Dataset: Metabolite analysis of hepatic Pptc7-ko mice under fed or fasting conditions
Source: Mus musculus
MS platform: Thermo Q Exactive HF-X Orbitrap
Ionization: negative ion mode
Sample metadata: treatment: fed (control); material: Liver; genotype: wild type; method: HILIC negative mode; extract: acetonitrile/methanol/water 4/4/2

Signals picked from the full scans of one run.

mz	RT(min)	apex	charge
317.0988	11.09	1.5e6	-
351.1046	11.09	1.4e6	-
358.0361	11.09	6.7e5	-
174.0876	11.10	4.5e6	-
157.0133	11.10	4.1e6	1
370.8685	11.10	3.0e6	1
182.0427	11.10	1.0e6	-
219.0505	11.10	5.6e5	-
334.0264	11.10	5.3e5	-
208.9340	11.11	4.2e6	-
313.9308	11.11	3.1e6	-
142.0500	11.11	1.9e6	-
146.9650	11.11	1.5e6	-
236.9528	11.11	9.1e5	-
237.9498	11.11	7.3e5	-
286.9116	11.11	7.2e5	-
256.9191	11.11	6.9e5	-
430.8353	11.11	6.5e5	-
396.8650	11.11	5.7e5	1
315.9270	11.11	5.3e5	-
302.1607	11.12	1.9e6	-
210.9310	11.12	1.9e6	-
159.0654	11.12	1.6e6	-
130.9564	11.12	7.1e5	-
274.1045	11.12	6.4e5	-
564.0638	11.12	5.2e5	-
185.0560	11.13	2.2e6	-
113.9356	11.14	4.3e6	-
79.9563	11.14	2.2e6	-
556.9603	11.14	1.4e6	1
91.0291	11.14	9.8e5	-
286.9022	11.14	7.7e5	-
652.9486	11.14	7.0e5	1
364.8796	11.14	6.9e5	-
557.0803	11.14	5.5e5	-
588.0752	11.15	3.8e6	1
436.9729	11.15	3.3e6	-
707.0314	11.15	2.7e6	1
345.0103	11.15	2.6e6	1
322.6528	11.15	1.7e6	-
243.0272	11.15	1.4e6	-
574.9711	11.15	1.4e6	1
405.0315	11.15	1.3e6	-
269.0336	11.15	1.2e6	-
504.9793	11.15	1.0e6	-
323.3991	11.15	9.2e5	-
457.0501	11.15	8.9e5	-
427.0011	11.15	8.5e5	-
377.0504	11.15	7.4e5	-
280.0229	11.15	6.6e5	-
259.0222	11.15	6.4e5	-
669.0466	11.15	6.3e5	-
323.4114	11.15	5.9e5	-
321.0051	11.15	5.3e5	-
239.0228	11.16	2.5e6	-
420.9955	11.16	1.6e6	-
500.9308	11.16	1.5e6	1
422.5286	11.16	9.2e5	-
211.0008	11.16	5.4e5	-
135.9700	11.17	8.1e5	-
457.0028	11.17	6.9e5	-
476.9772	11.17	6.6e5	-
285.0283	11.17	6.5e5	-
101.0234	11.18	4.5e6	-
554.9545	11.18	4.3e6	1
284.9498	11.18	4.1e6	-
440.9049	11.18	1.0e6	-
536.9437	11.18	7.0e5	-
142.9977	11.18	6.3e5	-
572.9653	11.18	6.0e5	-
99.0077	11.18	5.8e5	-
588.9697	11.18	5.5e5	-
326.9064	11.19	5.1e6	1
360.9218	11.19	5.0e6	1
267.9391	11.19	4.4e6	1
283.9437	11.19	3.9e6	-
190.9511	11.19	3.7e6	-
268.9366	11.19	3.2e6	-
300.9549	11.19	2.7e6	-
284.9412	11.19	2.6e6	-
196.8942	11.19	2.6e6	-
436.8931	11.19	2.5e6	-
289.8876	11.19	2.4e6	-
170.9512	11.19	2.3e6	-
211.9099	11.19	2.0e6	-
156.9355	11.19	1.8e6	-
286.9630	11.19	1.8e6	-
192.9876	11.19	1.6e6	-
454.9039	11.19	1.3e6	-
378.9331	11.19	1.3e6	-
248.9289	11.19	1.2e6	-
370.9132	11.19	1.1e6	-
268.9523	11.19	1.1e6	-
242.9364	11.19	1.1e6	-
438.8995	11.19	1.0e6	-
292.9362	11.19	9.6e5	-
208.9155	11.19	9.5e5	-
178.8835	11.19	8.4e5	-
480.8557	11.19	8.1e5	-
615.1540	11.19	7.9e5	-
382.8697	11.19	7.9e5	-
173.9801	11.19	7.8e5	-
492.0667	11.19	7.6e5	-
103.0390	11.19	7.5e5	-
286.8933	11.19	7.4e5	-
188.0559	11.19	7.3e5	-
290.8852	11.19	7.2e5	-
404.8841	11.19	6.8e5	-
244.9596	11.19	6.4e5	-
622.9913	11.19	6.1e5	-
337.0581	11.19	5.8e5	-
334.9704	11.19	5.2e5	-
116.0707	11.20	2.4e6	-
140.9602	11.20	2.0e6	-
268.9194	11.20	8.4e5	-
80.9622	11.20	5.9e5	-
514.8704	11.20	5.5e5	-
313.0597	11.20	1.6e6	-
85.0284	11.20	8.6e5	-
99.0077	11.20	8.3e5	-
88.9870	11.21	5.0e6	-
135.0289	11.21	2.8e6	-
560.1402	11.21	2.0e6	1
541.0946	11.21	1.7e6	2
340.9963	11.21	1.5e6	-
252.9145	11.21	1.3e6	-
330.9700	11.21	1.3e6	-
366.8649	11.21	1.3e6	1
200.9933	11.21	1.2e6	-
233.0300	11.21	8.0e5	-
499.0605	11.21	7.9e5	-
345.9168	11.21	7.1e5	-
734.9834	11.21	6.7e5	-
355.0883	11.21	6.7e5	-
638.9920	11.21	6.1e5	-
379.9856	11.21	6.0e5	-
364.9239	11.21	5.8e5	-
296.0442	11.21	5.8e5	-
353.0388	11.21	5.7e5	-
307.9878	11.21	5.2e5	-
598.0003	11.21	5.1e5	-
290.0882	11.22	1.7e6	1
241.0020	11.22	1.6e6	-
73.0284	11.22	1.3e6	-
386.9832	11.22	9.8e5	2
578.1270	11.22	7.1e5	-
740.1326	11.22	6.9e5	-
254.9910	11.22	6.6e5	-
213.0165	11.22	5.6e5	-
246.0616	11.23	2.2e6	-
312.8557	11.23	8.6e5	-
228.0510	11.23	7.3e5	-
313.0041	11.23	7.1e5	-
302.9939	11.23	6.0e5	-
203.0555	11.23	6.0e5	-
75.0077	11.23	5.9e5	-
310.9019	11.24	5.0e6	1
195.0504	11.24	4.9e6	1
236.9876	11.24	4.4e6	-
292.8913	11.24	3.5e6	-
272.8830	11.24	2.5e6	-
581.9768	11.24	2.3e6	1
187.1082	11.24	1.7e6	-
485.9888	11.24	1.4e6	-
370.8685	11.24	1.4e6	1
376.1011	11.24	1.2e6	-
235.0456	11.24	1.2e6	-
235.9913	11.24	1.1e6	-
314.9653	11.24	1.1e6	-
225.0163	11.24	9.6e5	-
91.0291	11.24	9.3e5	-
293.8909	11.24	7.7e5	-
309.8556	11.24	6.7e5	-
290.0989	11.24	6.5e5	-
310.8546	11.24	6.4e5	-
425.4536	11.24	6.3e5	-
137.9856	11.24	6.0e5	-
525.9815	11.24	5.4e5	-
508.0119	11.24	5.2e5	-
205.0348	11.25	3.7e6	1
165.0397	11.25	3.5e6	-
147.0290	11.25	3.0e6	-
209.0298	11.25	2.9e6	-
235.9533	11.25	9.7e5	-
587.1275	11.25	9.0e5	-
260.0886	11.25	7.3e5	-
217.0712	11.25	7.0e5	-
236.0231	11.25	6.3e5	-
288.9494	11.25	6.0e5	-
473.1525	11.25	5.4e5	-
128.0343	11.26	4.4e6	-
342.9658	11.26	3.8e6	-
146.0813	11.26	3.7e6	-
282.9987	11.26	2.0e6	-
610.1128	11.26	1.8e6	1
219.0506	11.26	1.6e6	-
407.0061	11.26	1.5e6	-
502.9944	11.26	1.2e6	-
384.9218	11.26	1.2e6	-
324.9550	11.26	1.1e6	-
